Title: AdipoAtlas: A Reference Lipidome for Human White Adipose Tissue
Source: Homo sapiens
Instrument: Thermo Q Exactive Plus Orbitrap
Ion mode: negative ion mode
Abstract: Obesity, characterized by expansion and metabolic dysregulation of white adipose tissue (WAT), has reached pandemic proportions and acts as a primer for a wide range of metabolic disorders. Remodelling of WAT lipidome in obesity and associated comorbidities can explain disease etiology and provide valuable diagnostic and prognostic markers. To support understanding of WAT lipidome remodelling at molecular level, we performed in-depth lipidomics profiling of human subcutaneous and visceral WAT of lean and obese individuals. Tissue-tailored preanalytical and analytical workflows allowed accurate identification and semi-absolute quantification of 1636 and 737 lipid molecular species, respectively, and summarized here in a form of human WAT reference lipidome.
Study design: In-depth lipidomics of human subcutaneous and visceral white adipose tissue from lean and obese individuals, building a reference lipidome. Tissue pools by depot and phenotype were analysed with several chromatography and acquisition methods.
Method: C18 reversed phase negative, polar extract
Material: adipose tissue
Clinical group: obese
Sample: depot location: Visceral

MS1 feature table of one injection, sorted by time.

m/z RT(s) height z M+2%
256.874 609 4.3e4 - -
187.061 609 4.2e4 - -
724.645 609 2.6e5 - -
100.905 609 2.5e5 - -
417.223 609 1.9e5 - -
100.904 609 1.9e5 - -
621.185 609 7.2e4 1 -
540.357 609 5.4e4 1 -
699.466 609 4.8e4 - -
232.935 609 4.7e4 - -
468.182 610 2.2e5 - -
232.932 610 9.0e4 - -
512.393 610 6.7e4 1 83
616.172 610 6.2e4 - -
396.231 610 6.1e4 - -
391.174 610 5.7e4 - -
938.698 610 5.6e4 1 -
211.028 610 5.6e4 - -
631.479 610 4.5e4 1 -
470.392 610 4.4e4 - -
128.035 611 1.3e5 - -
488.420 611 9.6e4 - -
506.359 611 7.5e4 - -
161.935 611 5.4e4 - -
488.430 611 4.5e4 - -
137.028 611 4.5e4 - -
488.745 611 4.1e4 - -
231.931 611 7.1e5 - -
444.396 611 1.3e5 - -
488.425 611 5.3e4 - -
124.991 611 5.2e4 - -
114.934 611 4.9e4 - -
143.952 611 4.3e4 - -
488.415 612 2.8e5 - -
464.218 612 6.2e4 - -
892.776 612 5.5e4 - -
794.609 612 4.7e4 - -
563.154 612 4.4e4 - -
411.206 612 5.1e5 1 -
389.176 612 1.1e5 1 -
325.184 612 5.6e4 - -
715.444 612 4.9e4 - -
397.226 612 4.9e4 - -
381.144 612 4.8e4 - -
225.044 612 4.4e4 - -
537.377 612 4.3e4 - -
339.200 612 4.1e4 - -
327.254 613 4.5e5 1 -
349.236 613 2.4e5 - -
159.939 613 1.0e5 - -
299.259 613 6.5e4 1 -
783.431 613 5.9e4 - -
651.478 613 5.7e4 - -
647.456 613 5.4e4 - -
418.227 613 5.2e4 - -
427.178 613 4.2e4 - -
116.928 613 8.2e5 - -
479.194 613 3.4e5 1 -
395.228 613 2.8e5 - -
100.905 613 2.7e5 - -
381.174 613 1.7e5 1 -
531.204 613 8.7e4 - -
485.211 613 8.5e4 1 -
361.232 613 7.3e4 - -
548.185 613 7.3e4 - -
379.147 613 6.6e4 - -
732.631 613 5.6e4 - -
345.186 613 4.6e4 - -
116.921 614 1.7e5 - -
165.019 614 8.1e4 - -
299.919 614 7.8e4 - -
469.185 614 6.4e4 - -
129.019 614 6.3e4 - -
309.174 614 4.1e4 - -
444.369 614 5.6e5 1 5
646.427 614 2.8e5 1 11
171.066 614 1.2e5 - -
136.872 614 8.1e4 - -
477.343 614 7.5e4 - -
689.173 614 6.4e4 1 -
170.833 614 5.1e4 - -
594.854 614 4.2e4 - -
400.147 615 1.4e5 - -
209.095 615 4.9e4 - -
350.239 616 5.0e4 - -
402.144 616 4.8e4 - -
440.374 616 7.5e4 1 -
463.216 617 2.1e5 - -
415.228 617 1.6e5 1 -
443.223 617 9.9e4 - -
851.418 617 5.6e4 - -
679.473 617 5.1e4 - -
486.228 617 4.1e4 - -
434.340 617 1.2e5 1 37
157.050 617 6.0e4 - -
180.912 617 4.4e4 - -
157.087 618 4.2e4 - -
131.035 618 5.5e4 - -
947.589 619 4.4e4 1 -
497.308 622 1.6e5 1 -
410.176 622 9.6e4 - -
496.311 622 4.5e4 - -
452.278 623 5.2e4 - -
307.264 636 6.8e4 - -
316.887 645 9.5e4 - -
465.304 646 8.4e5 - -
533.292 646 1.3e5 1 -
451.343 646 5.9e4 1 -
167.837 646 5.7e4 - -
192.929 647 5.4e4 - -
601.279 647 4.7e4 1 -
466.307 648 2.3e5 1 -
425.306 648 1.5e5 1 -
393.278 648 4.9e4 - -
134.865 649 1.1e6 - -
947.589 650 8.7e4 1 17
439.322 651 6.8e4 - -
173.926 653 5.8e4 - -
302.899 655 5.6e4 - -
164.927 660 2.7e5 - -
493.353 662 1.6e5 1 -
235.926 662 9.7e4 - -
394.891 662 9.4e4 - -
380.863 663 4.6e4 - -
134.865 663 1.1e6 - -
395.908 663 5.3e4 - -
265.950 665 5.9e4 - -
502.411 670 1.2e5 1 -
134.865 672 1.1e6 - -
654.450 674 4.7e4 1 -
436.283 677 1.2e5 - -
154.919 679 5.4e4 - -
158.978 681 6.3e5 - -
462.299 681 5.9e4 1 -
989.599 681 5.5e4 - -
515.896 681 4.8e4 - -
169.833 681 4.4e4 - -
228.903 682 4.9e4 - -
479.320 685 7.8e4 - -
509.330 685 5.9e4 1 -
243.953 685 5.1e4 - -
512.878 685 4.2e4 - -
438.874 686 5.1e4 - -
191.946 686 1.2e5 - -
444.891 687 5.5e4 - -
216.937 687 6.3e4 - -
402.885 687 6.1e4 - -
234.761 689 1.1e5 - -
134.865 689 1.1e6 - -
234.912 689 6.2e4 - -
298.887 689 4.9e4 - -
316.948 691 1.1e6 - -
232.764 691 1.5e5 - -
226.963 691 8.0e4 - -
295.954 691 4.1e4 - -
206.973 691 3.9e5 - -
259.933 691 5.9e4 - -
588.837 692 6.5e4 - -
498.847 692 4.2e4 - -
225.897 693 4.7e4 - -
362.941 695 3.6e5 - -
504.864 695 1.3e5 - -
288.936 695 1.2e5 1 -
518.361 695 7.0e4 1 -
134.865 695 1.0e6 - -
572.851 695 8.7e4 - -
352.912 695 7.8e4 - -
239.949 695 4.5e4 - -
166.924 696 9.6e4 - -
328.904 696 5.0e4 - -
256.955 696 5.8e4 - -
294.953 697 3.0e5 - -
296.890 697 7.4e4 - -
148.950 698 6.5e4 - -
170.833 698 5.0e4 - -
138.860 698 1.3e5 - -
230.766 699 1.3e5 - -
327.921 699 4.4e4 - -
304.914 700 2.3e5 - -
401.925 700 5.7e4 - -
296.951 700 5.1e4 - -
378.918 700 9.8e5 - -
436.877 700 1.4e5 - -
215.868 700 5.2e4 - -
368.889 701 2.2e5 - -
442.894 701 1.6e5 - -
462.879 701 7.6e4 - -
492.346 702 1.1e5 1 -
640.839 702 6.0e4 - -
578.869 702 8.4e4 - -
197.963 702 6.7e4 - -
134.865 703 1.1e6 - -
333.938 704 8.4e4 - -
363.941 705 4.7e4 - -
379.922 706 8.0e4 - -
372.901 708 1.6e5 - -
376.903 709 6.9e4 - -
158.975 710 1.1e6 - -
586.378 710 1.6e5 1 -
560.886 710 6.5e4 - -
